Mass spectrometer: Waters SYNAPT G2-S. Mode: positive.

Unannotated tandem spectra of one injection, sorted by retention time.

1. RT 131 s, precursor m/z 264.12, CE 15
| m/z | rel. int. |
|---|---|
| 201.1131 | 100 |
| 159.1047 | 99 |
| 132.0903 | 98 |
| 187.0978 | 74 |
| 231.1221 | 71 |
| 249.1327 | 71 |
| 145.0886 | 63 |
| 158.0966 | 56 |
| 171.1037 | 52 |
| 189.1134 | 51 |
| 157.0890 | 46 |
| 90.0683 | 41 |
| 188.1053 | 40 |
| 169.0880 | 38 |
| 134.0841 | 35 |
| 118.0792 | 34 |
| 219.1229 | 33 |
| 167.0937 | 32 |
| 133.0912 | 27 |
| 183.1040 | 25 |
| 146.0964 | 25 |
| 132.0793 | 24 |
| 135.0684 | 24 |
| 117.0709 | 23 |
| 160.1101 | 22 |
| 138.0912 | 22 |
| 170.0957 | 21 |
| 246.1067 | 20 |

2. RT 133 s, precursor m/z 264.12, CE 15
| m/z | rel. int. |
|---|---|
| 249.1328 | 100 |
| 171.1040 | 100 |
| 201.1139 | 97 |
| 231.1234 | 81 |
| 159.1042 | 75 |
| 132.0901 | 73 |
| 187.0986 | 71 |
| 145.0887 | 63 |
| 219.1234 | 55 |
| 189.1139 | 52 |
| 157.0887 | 50 |
| 158.0965 | 42 |
| 188.1058 | 42 |
| 90.0683 | 22 |
| 118.0785 | 22 |
| 183.1044 | 22 |
| 169.0881 | 21 |
| 104.0632 | 21 |
| 160.1115 | 20 |
| 170.0958 | 17 |
| 213.1136 | 17 |
| 134.0845 | 15 |
| 207.1239 | 15 |
| 167.0937 | 15 |
| 195.1037 | 14 |
| 144.0804 | 14 |
| 147.1040 | 14 |
| 172.1116 | 14 |

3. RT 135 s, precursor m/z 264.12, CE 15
| m/z | rel. int. |
|---|---|
| 132.0901 | 100 |
| 187.0983 | 85 |
| 249.1334 | 60 |
| 231.1228 | 57 |
| 201.1121 | 57 |
| 171.1040 | 54 |
| 90.0681 | 40 |
| 159.1050 | 39 |
| 135.0690 | 39 |
| 145.0895 | 35 |
| 157.0875 | 34 |
| 158.0959 | 34 |
| 219.1232 | 31 |
| 134.0836 | 30 |
| 189.1136 | 30 |
| 167.0934 | 22 |
| 188.1044 | 21 |
| 132.0798 | 21 |
| 175.0992 | 19 |
| 185.1042 | 19 |
| 104.0641 | 19 |
| 156.0785 | 18 |
| 213.1106 | 17 |
| 144.0800 | 16 |
| 138.0927 | 16 |
| 245.1109 | 15 |
| 131.0737 | 15 |
| 246.1099 | 14 |

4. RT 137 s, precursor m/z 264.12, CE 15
| m/z | rel. int. |
|---|---|
| 132.0898 | 100 |
| 90.0680 | 49 |
| 137.0843 | 42 |
| 167.0943 | 38 |
| 135.0682 | 34 |
| 134.0850 | 32 |
| 171.0908 | 28 |
| 132.0788 | 28 |
| 136.0755 | 22 |
| 245.1109 | 21 |
| 123.0681 | 20 |
| 230.1023 | 18 |
| 187.0968 | 18 |
| 172.0985 | 16 |
| 88.0882 | 16 |
| 119.0738 | 15 |
| 144.0787 | 15 |
| 250.1289 | 15 |
| 185.1031 | 15 |
| 202.1098 | 14 |
| 200.0919 | 14 |
| 138.0914 | 14 |
| 176.0948 | 14 |
| 245.1179 | 13 |
| 207.0884 | 13 |
| 246.1014 | 13 |
| 133.0873 | 13 |
| 249.1345 | 12 |

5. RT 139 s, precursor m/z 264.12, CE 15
| m/z | rel. int. |
|---|---|
| 132.0907 | 100 |
| 245.1125 | 59 |
| 135.0685 | 56 |
| 132.0791 | 43 |
| 137.0845 | 39 |
| 172.0994 | 33 |
| 134.0845 | 31 |
| 90.0685 | 27 |
| 185.0942 | 24 |
| 167.0929 | 24 |
| 136.0760 | 23 |
| 228.0956 | 19 |
| 227.1024 | 19 |
| 176.0947 | 18 |
| 250.1277 | 17 |
| 138.0909 | 17 |
| 114.0679 | 16 |
| 187.1102 | 16 |
| 107.0739 | 16 |
| 133.0892 | 15 |
| 210.0882 | 15 |
| 123.0688 | 14 |
| 218.1045 | 14 |
| 246.1074 | 14 |
| 110.0729 | 13 |
| 158.0852 | 13 |
| 72.0569 | 13 |
| 120.0570 | 12 |

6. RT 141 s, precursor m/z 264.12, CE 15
| m/z | rel. int. |
|---|---|
| 135.0686 | 100 |
| 132.0898 | 99 |
| 134.0842 | 52 |
| 245.1108 | 51 |
| 137.0835 | 44 |
| 90.0684 | 39 |
| 167.0945 | 24 |
| 136.0754 | 22 |
| 146.0735 | 21 |
| 228.0966 | 21 |
| 176.0945 | 19 |
| 246.1160 | 18 |
| 133.0922 | 17 |
| 84.0582 | 17 |
| 172.0966 | 17 |
| 186.1054 | 17 |
| 158.0818 | 16 |
| 250.1281 | 15 |
| 160.1000 | 15 |
| 187.1075 | 14 |
| 81.0463 | 14 |
| 132.0777 | 14 |
| 139.0955 | 13 |
| 220.1187 | 12 |
| 247.1295 | 12 |
| 138.0894 | 12 |
| 156.0783 | 12 |
| 202.1095 | 12 |

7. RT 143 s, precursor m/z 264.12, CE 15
| m/z | rel. int. |
|---|---|
| 135.0680 | 100 |
| 132.0895 | 52 |
| 134.0839 | 46 |
| 90.0684 | 28 |
| 138.0914 | 19 |
| 167.0944 | 19 |
| 185.1044 | 16 |
| 114.0685 | 15 |
| 137.0833 | 15 |
| 132.0786 | 14 |
| 133.0900 | 14 |
| 245.1169 | 12 |
| 96.0575 | 9 |
| 131.0724 | 8 |
| 123.0681 | 8 |
| 160.0986 | 8 |
| 122.0733 | 8 |
| 119.0742 | 8 |
| 228.0972 | 8 |
| 218.1049 | 7 |
| 163.0991 | 7 |
| 136.0764 | 7 |
| 109.0894 | 7 |
| 164.0818 | 7 |
| 207.0854 | 7 |
| 149.0830 | 6 |
| 202.1098 | 6 |
| 107.0733 | 6 |

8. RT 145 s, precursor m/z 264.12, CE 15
| m/z | rel. int. |
|---|---|
| 134.0847 | 100 |
| 132.0898 | 91 |
| 135.0692 | 46 |
| 90.0682 | 31 |
| 137.0837 | 31 |
| 167.0927 | 16 |
| 120.0574 | 15 |
| 264.1168 | 14 |
| 119.0736 | 14 |
| 148.1012 | 13 |
| 123.0681 | 12 |
| 217.1169 | 12 |
| 147.0682 | 11 |
| 248.1096 | 11 |
| 96.0579 | 11 |
| 228.0974 | 11 |
| 146.0728 | 11 |
| 246.1082 | 11 |
| 107.0720 | 11 |
| 121.0898 | 10 |
| 206.1038 | 10 |
| 176.0960 | 9 |
| 145.0889 | 9 |
| 185.1013 | 9 |
| 114.0690 | 9 |
| 122.0848 | 9 |
| 87.0686 | 9 |
| 175.0971 | 8 |

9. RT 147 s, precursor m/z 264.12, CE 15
| m/z | rel. int. |
|---|---|
| 134.0844 | 100 |
| 132.0909 | 69 |
| 90.0680 | 39 |
| 167.0937 | 23 |
| 133.0897 | 21 |
| 135.0694 | 19 |
| 123.0688 | 17 |
| 119.0726 | 17 |
| 146.0729 | 11 |
| 207.0849 | 11 |
| 185.1019 | 11 |
| 137.0840 | 11 |
| 138.0914 | 11 |
| 246.1071 | 10 |
| 136.0730 | 10 |
| 197.1048 | 9 |
| 96.0571 | 9 |
| 188.0925 | 9 |
| 228.0968 | 8 |
| 230.1031 | 8 |
| 217.1175 | 8 |
| 80.0609 | 7 |
| 161.0830 | 7 |
| 136.0894 | 7 |
| 158.0835 | 7 |
| 108.0570 | 7 |
| 176.0951 | 7 |
| 206.1068 | 7 |

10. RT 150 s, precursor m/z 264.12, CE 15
| m/z | rel. int. |
|---|---|
| 134.0844 | 100 |
| 132.0903 | 58 |
| 90.0677 | 21 |
| 114.0688 | 11 |
| 167.0916 | 11 |
| 133.0907 | 9 |
| 246.1040 | 7 |
| 144.0800 | 7 |
| 160.0996 | 7 |
| 148.0967 | 7 |
| 149.0825 | 7 |
| 167.0973 | 7 |
| 161.0836 | 7 |
| 205.1079 | 7 |
| 135.0683 | 7 |
| 151.1010 | 6 |
| 107.0733 | 6 |
| 210.0908 | 6 |
| 135.0873 | 6 |
| 95.0754 | 6 |
| 209.1049 | 5 |
| 138.0929 | 5 |
| 185.1074 | 5 |
| 217.1113 | 5 |
| 176.0904 | 5 |
| 137.0834 | 5 |
| 219.1026 | 5 |
| 147.0664 | 5 |

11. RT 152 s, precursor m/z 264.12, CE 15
| m/z | rel. int. |
|---|---|
| 134.0849 | 100 |
| 132.0898 | 94 |
| 90.0692 | 29 |
| 135.0681 | 20 |
| 175.0596 | 20 |
| 167.0943 | 19 |
| 264.1199 | 18 |
| 108.0586 | 15 |
| 185.1014 | 14 |
| 144.0812 | 14 |
| 250.1280 | 12 |
| 96.0575 | 12 |
| 151.1006 | 12 |
| 158.0816 | 12 |
| 137.0792 | 12 |
| 161.0837 | 11 |
| 147.0682 | 11 |
| 121.0888 | 11 |
| 133.0908 | 11 |
| 114.0685 | 11 |
| 156.0805 | 10 |
| 228.0946 | 10 |
| 107.0734 | 10 |
| 172.1001 | 10 |
| 123.0784 | 9 |
| 127.0528 | 9 |
| 207.0887 | 9 |
| 126.0698 | 9 |

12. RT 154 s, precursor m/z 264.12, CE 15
| m/z | rel. int. |
|---|---|
| 132.0903 | 100 |
| 134.0847 | 66 |
| 167.0928 | 66 |
| 90.0688 | 54 |
| 132.0790 | 43 |
| 175.0598 | 40 |
| 176.0934 | 37 |
| 185.1032 | 36 |
| 264.1201 | 30 |
| 165.0792 | 29 |
| 135.0676 | 27 |
| 160.1007 | 25 |
| 188.0936 | 23 |
| 123.0675 | 22 |
| 137.0834 | 21 |
| 146.0846 | 20 |
| 228.0955 | 19 |
| 174.0883 | 19 |
| 114.0666 | 19 |
| 151.0991 | 19 |
| 161.0818 | 18 |
| 107.0736 | 18 |
| 250.1259 | 17 |
| 207.0851 | 16 |
| 235.0865 | 15 |
| 210.0883 | 15 |
| 187.1106 | 15 |
| 156.0783 | 15 |

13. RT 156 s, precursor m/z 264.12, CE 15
| m/z | rel. int. |
|---|---|
| 132.0897 | 100 |
| 134.0854 | 51 |
| 167.0942 | 37 |
| 175.0604 | 30 |
| 90.0685 | 25 |
| 246.1069 | 22 |
| 158.0860 | 18 |
| 96.0579 | 17 |
| 163.0984 | 16 |
| 132.0794 | 15 |
| 80.0622 | 15 |
| 135.0657 | 15 |
| 107.0735 | 14 |
| 147.0679 | 13 |
| 114.0672 | 12 |
| 264.1236 | 12 |
| 119.0717 | 12 |
| 91.0686 | 12 |
| 85.0422 | 11 |
| 220.1081 | 11 |
| 139.0988 | 11 |
| 173.0849 | 10 |
| 217.1186 | 10 |
| 151.1004 | 10 |
| 176.0940 | 10 |
| 146.0856 | 10 |
| 149.0848 | 9 |
| 172.0999 | 9 |

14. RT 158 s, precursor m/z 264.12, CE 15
| m/z | rel. int. |
|---|---|
| 132.0904 | 100 |
| 134.0849 | 64 |
| 90.0679 | 39 |
| 175.0612 | 29 |
| 207.0862 | 26 |
| 132.0819 | 25 |
| 202.1070 | 23 |
| 235.0788 | 23 |
| 185.1022 | 19 |
| 167.0954 | 19 |
| 135.0697 | 17 |
| 138.0929 | 16 |
| 119.0747 | 15 |
| 95.0732 | 15 |
| 132.9702 | 15 |
| 126.0675 | 14 |
| 176.0939 | 13 |
| 114.0677 | 12 |
| 204.0981 | 12 |
| 190.1101 | 12 |
| 206.1054 | 12 |
| 132.1134 | 12 |
| 208.1210 | 12 |
| 158.0831 | 12 |
| 146.0950 | 12 |
| 137.0796 | 11 |
| 133.0507 | 11 |
| 198.0951 | 11 |

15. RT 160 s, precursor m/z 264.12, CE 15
| m/z | rel. int. |
|---|---|
| 132.0904 | 100 |
| 134.0850 | 57 |
| 90.0682 | 39 |
| 207.0864 | 38 |
| 135.0692 | 27 |
| 176.0934 | 26 |
| 132.0800 | 26 |
| 234.1341 | 19 |
| 235.0773 | 17 |
| 137.0849 | 17 |
| 246.1054 | 17 |
| 228.0988 | 17 |
| 175.0598 | 16 |
| 132.1154 | 14 |
| 146.0841 | 14 |
| 174.0894 | 14 |
| 203.1029 | 14 |
| 188.0944 | 13 |
| 167.0938 | 12 |
| 197.1010 | 12 |
| 210.0860 | 11 |
| 156.0803 | 11 |
| 177.0769 | 10 |
| 217.1187 | 10 |
| 218.1140 | 10 |
| 204.1146 | 10 |
| 175.0991 | 10 |
| 204.1238 | 10 |

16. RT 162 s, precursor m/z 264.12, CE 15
| m/z | rel. int. |
|---|---|
| 132.0897 | 100 |
| 134.0860 | 50 |
| 167.0929 | 30 |
| 185.1048 | 30 |
| 132.0800 | 28 |
| 235.0764 | 27 |
| 133.0873 | 23 |
| 90.0687 | 22 |
| 176.0935 | 22 |
| 184.1011 | 20 |
| 246.1055 | 20 |
| 186.0876 | 19 |
| 190.1091 | 17 |
| 158.0853 | 17 |
| 174.1152 | 16 |
| 172.0963 | 16 |
| 85.0406 | 15 |
| 234.1334 | 15 |
| 137.0845 | 15 |
| 250.1255 | 15 |
| 122.0735 | 15 |
| 247.1313 | 15 |
| 148.0995 | 14 |
| 206.1023 | 14 |
| 96.0570 | 14 |
| 110.0735 | 14 |
| 119.0726 | 14 |
| 135.0873 | 13 |

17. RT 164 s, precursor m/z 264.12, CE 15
| m/z | rel. int. |
|---|---|
| 134.0843 | 100 |
| 132.0899 | 94 |
| 167.0930 | 40 |
| 90.0680 | 31 |
| 132.0791 | 25 |
| 133.0902 | 25 |
| 187.1112 | 19 |
| 207.0878 | 18 |
| 135.0686 | 17 |
| 237.0555 | 17 |
| 114.0687 | 17 |
| 137.0825 | 16 |
| 246.1076 | 16 |
| 235.0774 | 15 |
| 228.0944 | 14 |
| 176.0945 | 14 |
| 172.1017 | 14 |
| 157.0875 | 14 |
| 188.0930 | 13 |
| 186.0909 | 13 |
| 250.1245 | 13 |
| 217.1058 | 12 |
| 204.1230 | 12 |
| 202.1088 | 12 |
| 199.1096 | 12 |
| 234.1308 | 11 |
| 161.0838 | 11 |
| 174.0873 | 11 |

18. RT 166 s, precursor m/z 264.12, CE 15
| m/z | rel. int. |
|---|---|
| 132.0902 | 100 |
| 134.0846 | 78 |
| 90.0682 | 50 |
| 235.0792 | 43 |
| 132.0783 | 40 |
| 234.1318 | 40 |
| 172.0986 | 28 |
| 247.1276 | 23 |
| 98.9887 | 21 |
| 138.0834 | 18 |
| 131.0744 | 18 |
| 133.0759 | 17 |
| 250.1277 | 16 |
| 96.0578 | 16 |
| 202.1108 | 15 |
| 80.0635 | 15 |
| 264.1193 | 14 |
| 135.0884 | 14 |
| 205.0694 | 14 |
| 187.1104 | 13 |
| 110.0748 | 13 |
| 210.0851 | 13 |
| 167.0933 | 13 |
| 146.0836 | 13 |
| 176.0920 | 13 |
| 207.0826 | 13 |
| 92.0623 | 13 |
| 114.0693 | 13 |

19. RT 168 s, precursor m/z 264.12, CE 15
| m/z | rel. int. |
|---|---|
| 132.0901 | 100 |
| 90.0683 | 60 |
| 234.1333 | 55 |
| 134.0844 | 44 |
| 235.0781 | 39 |
| 185.1041 | 31 |
| 132.0788 | 30 |
| 174.1154 | 27 |
| 246.1084 | 23 |
| 133.0897 | 23 |
| 114.0692 | 18 |
| 149.0849 | 16 |
| 210.0873 | 16 |
| 235.1375 | 15 |
| 167.0957 | 15 |
| 119.0736 | 14 |
| 160.0999 | 14 |
| 250.1273 | 14 |
| 138.0674 | 14 |
| 207.0845 | 14 |
| 98.9881 | 13 |
| 184.0977 | 13 |
| 116.9998 | 12 |
| 173.1043 | 11 |
| 110.0727 | 11 |
| 264.1166 | 11 |
| 218.1017 | 10 |
| 138.0915 | 10 |

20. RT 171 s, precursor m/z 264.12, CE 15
| m/z | rel. int. |
|---|---|
| 234.1335 | 100 |
| 132.0901 | 98 |
| 174.1147 | 48 |
| 134.0848 | 46 |
| 90.0679 | 35 |
| 235.0783 | 32 |
| 207.0863 | 32 |
| 133.0869 | 24 |
| 167.0924 | 23 |
| 246.1071 | 23 |
| 132.0781 | 23 |
| 229.1185 | 21 |
| 172.0991 | 18 |
| 174.0891 | 17 |
| 108.0572 | 17 |
| 185.1026 | 16 |
| 235.1384 | 15 |
| 228.0953 | 15 |
| 177.0775 | 13 |
| 114.0793 | 13 |
| 173.1048 | 12 |
| 145.0898 | 12 |
| 110.0733 | 12 |
| 237.0976 | 11 |
| 107.0731 | 11 |
| 202.1080 | 11 |
| 204.1251 | 11 |
| 221.1039 | 11 |

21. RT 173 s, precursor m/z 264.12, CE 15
| m/z | rel. int. |
|---|---|
| 132.0905 | 100 |
| 234.1335 | 85 |
| 174.1145 | 34 |
| 90.0679 | 31 |
| 134.0860 | 24 |
| 132.0785 | 22 |
| 133.0891 | 21 |
| 229.1190 | 15 |
| 185.1035 | 15 |
| 177.0796 | 14 |
| 110.0738 | 14 |
| 148.0997 | 13 |
| 172.0973 | 13 |
| 146.0868 | 12 |
| 149.0826 | 12 |
| 167.0929 | 12 |
| 235.0816 | 11 |
| 156.0786 | 11 |
| 138.0684 | 11 |
| 220.1230 | 10 |
| 109.0668 | 10 |
| 247.1233 | 10 |
| 207.0860 | 10 |
| 138.0930 | 10 |
| 187.1100 | 10 |
| 131.0751 | 10 |
| 157.0889 | 10 |
| 235.1348 | 10 |

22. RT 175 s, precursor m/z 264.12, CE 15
| m/z | rel. int. |
|---|---|
| 132.0906 | 100 |
| 134.0849 | 55 |
| 234.1344 | 45 |
| 229.1182 | 34 |
| 90.0686 | 32 |
| 114.0672 | 26 |
| 135.0676 | 19 |
| 245.1225 | 18 |
| 176.0948 | 17 |
| 85.0410 | 17 |
| 119.0730 | 16 |
| 174.1128 | 16 |
| 247.1275 | 16 |
| 167.0920 | 15 |
| 250.1267 | 15 |
| 132.0779 | 15 |
| 177.0787 | 14 |
| 210.0876 | 14 |
| 201.0876 | 14 |
| 246.1049 | 14 |
| 185.1061 | 13 |
| 148.0982 | 13 |
| 122.0742 | 13 |
| 235.0787 | 13 |
| 84.0565 | 13 |
| 264.1164 | 13 |
| 160.0994 | 12 |
| 188.0927 | 12 |

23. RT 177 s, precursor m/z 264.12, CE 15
| m/z | rel. int. |
|---|---|
| 132.0901 | 100 |
| 134.0843 | 58 |
| 167.0943 | 44 |
| 135.0677 | 38 |
| 132.0790 | 28 |
| 229.1172 | 27 |
| 90.0690 | 25 |
| 133.0893 | 22 |
| 228.0991 | 21 |
| 146.0845 | 20 |
| 174.1140 | 19 |
| 156.0789 | 18 |
| 199.1075 | 17 |
| 114.0671 | 17 |
| 174.0891 | 16 |
| 131.0723 | 16 |
| 144.0776 | 16 |
| 210.0872 | 16 |
| 171.0826 | 16 |
| 181.1089 | 15 |
| 188.0932 | 14 |
| 246.1058 | 14 |
| 247.1308 | 14 |
| 143.0733 | 13 |
| 81.0463 | 13 |
| 119.0722 | 12 |
| 137.0840 | 11 |
| 148.0999 | 11 |

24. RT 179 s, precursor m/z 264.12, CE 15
| m/z | rel. int. |
|---|---|
| 132.0897 | 100 |
| 134.0844 | 63 |
| 90.0687 | 48 |
| 132.0795 | 39 |
| 135.0685 | 28 |
| 228.0971 | 23 |
| 210.0854 | 21 |
| 167.0940 | 20 |
| 114.0684 | 19 |
| 177.0779 | 18 |
| 146.0854 | 17 |
| 150.0670 | 16 |
| 187.1098 | 14 |
| 85.0417 | 13 |
| 138.0678 | 13 |
| 223.8309 | 12 |
| 247.1272 | 11 |
| 123.0696 | 11 |
| 229.1184 | 11 |
| 84.0580 | 10 |
| 236.1171 | 10 |
| 96.0582 | 10 |
| 110.0748 | 10 |
| 230.1031 | 10 |
| 219.0958 | 10 |
| 146.0742 | 10 |
| 246.1070 | 9 |
| 199.1096 | 9 |

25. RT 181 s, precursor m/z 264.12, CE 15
| m/z | rel. int. |
|---|---|
| 132.0900 | 100 |
| 135.0690 | 51 |
| 134.0845 | 43 |
| 132.0784 | 37 |
| 90.0692 | 29 |
| 167.0947 | 22 |
| 176.0941 | 18 |
| 264.1194 | 17 |
| 246.1097 | 16 |
| 247.1339 | 16 |
| 230.1032 | 15 |
| 161.0843 | 15 |
| 146.0842 | 14 |
| 207.0868 | 13 |
| 156.0779 | 12 |
| 228.0990 | 12 |
| 137.0844 | 11 |
| 177.0777 | 10 |
| 219.0897 | 10 |
| 133.0916 | 10 |
| 128.0829 | 10 |
| 95.0739 | 10 |
| 147.0684 | 10 |
| 218.1033 | 10 |
| 230.1228 | 9 |
| 150.0674 | 9 |
| 121.0905 | 9 |
| 146.0724 | 9 |

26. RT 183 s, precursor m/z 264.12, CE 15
| m/z | rel. int. |
|---|---|
| 132.0901 | 100 |
| 134.0847 | 33 |
| 90.0679 | 32 |
| 246.1052 | 23 |
| 160.0992 | 22 |
| 135.0695 | 21 |
| 228.0975 | 21 |
| 167.0941 | 18 |
| 177.0784 | 16 |
| 132.0788 | 15 |
| 133.0883 | 15 |
| 84.0587 | 14 |
| 176.0957 | 13 |
| 149.0839 | 13 |
| 185.1046 | 13 |
| 188.0953 | 13 |
| 248.1123 | 12 |
| 144.0811 | 12 |
| 174.0875 | 11 |
| 204.1129 | 11 |
| 110.0737 | 11 |
| 147.0684 | 10 |
| 147.0928 | 10 |
| 187.1085 | 9 |
| 96.0573 | 9 |
| 72.0576 | 9 |
| 123.0681 | 9 |
| 210.0862 | 9 |

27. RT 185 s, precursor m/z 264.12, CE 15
| m/z | rel. int. |
|---|---|
| 132.0903 | 100 |
| 90.0684 | 32 |
| 135.0687 | 28 |
| 177.0789 | 18 |
| 144.0788 | 16 |
| 114.0688 | 15 |
| 167.0926 | 12 |
| 134.0843 | 12 |
| 137.0851 | 12 |
| 96.0574 | 10 |
| 185.1031 | 10 |
| 174.0975 | 9 |
| 168.0790 | 9 |
| 174.0885 | 9 |
| 175.1002 | 9 |
| 245.1220 | 9 |
| 133.0885 | 9 |
| 193.0748 | 8 |
| 228.0984 | 8 |
| 149.0844 | 7 |
| 207.0854 | 7 |
| 123.0688 | 7 |
| 168.0967 | 7 |
| 246.1100 | 7 |
| 158.0838 | 7 |
| 72.0571 | 6 |
| 187.1114 | 6 |
| 159.0664 | 6 |

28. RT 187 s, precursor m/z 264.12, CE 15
| m/z | rel. int. |
|---|---|
| 132.0901 | 100 |
| 135.0684 | 37 |
| 90.0675 | 21 |
| 132.0794 | 17 |
| 167.0932 | 12 |
| 177.0796 | 11 |
| 228.0965 | 11 |
| 185.1026 | 10 |
| 176.0940 | 10 |
| 264.1213 | 9 |
| 144.0788 | 9 |
| 174.0881 | 9 |
| 149.0832 | 9 |
| 123.0682 | 9 |
| 181.1111 | 8 |
| 151.0971 | 8 |
| 137.0834 | 8 |
| 245.1248 | 8 |
| 97.0425 | 7 |
| 134.0840 | 7 |
| 114.0685 | 7 |
| 236.1130 | 7 |
| 187.1096 | 7 |
| 131.0732 | 6 |
| 125.0848 | 6 |
| 96.0588 | 6 |
| 159.0691 | 6 |
| 210.0872 | 6 |

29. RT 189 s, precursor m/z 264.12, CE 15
| m/z | rel. int. |
|---|---|
| 132.0900 | 100 |
| 135.0694 | 35 |
| 90.0682 | 25 |
| 177.0781 | 24 |
| 246.1044 | 16 |
| 228.0965 | 15 |
| 132.0800 | 14 |
| 144.0793 | 13 |
| 167.0938 | 13 |
| 247.1307 | 12 |
| 133.0878 | 12 |
| 133.0928 | 11 |
| 185.1031 | 10 |
| 137.0837 | 10 |
| 210.0876 | 9 |
| 114.0684 | 9 |
| 95.0744 | 8 |
| 111.0683 | 8 |
| 147.0666 | 8 |
| 248.1168 | 7 |
| 122.0750 | 7 |
| 123.0712 | 7 |
| 175.0987 | 7 |
| 245.1226 | 7 |
| 138.0882 | 6 |
| 174.0871 | 6 |
| 187.1098 | 6 |
| 131.0732 | 6 |

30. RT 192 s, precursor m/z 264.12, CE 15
| m/z | rel. int. |
|---|---|
| 132.0903 | 100 |
| 90.0686 | 24 |
| 135.0680 | 20 |
| 132.0796 | 17 |
| 167.0930 | 16 |
| 123.0677 | 15 |
| 177.0778 | 14 |
| 134.0849 | 13 |
| 144.0783 | 11 |
| 185.1028 | 10 |
| 210.0863 | 10 |
| 228.0966 | 10 |
| 72.0566 | 10 |
| 90.0658 | 10 |
| 114.0687 | 9 |
| 246.1064 | 9 |
| 135.0712 | 9 |
| 264.1200 | 9 |
| 209.1003 | 9 |
| 133.0900 | 8 |
| 156.0762 | 8 |
| 197.1038 | 8 |
| 174.0879 | 8 |
| 110.0744 | 7 |
| 188.0937 | 7 |
| 220.1164 | 6 |
| 235.1181 | 6 |
| 249.1159 | 6 |
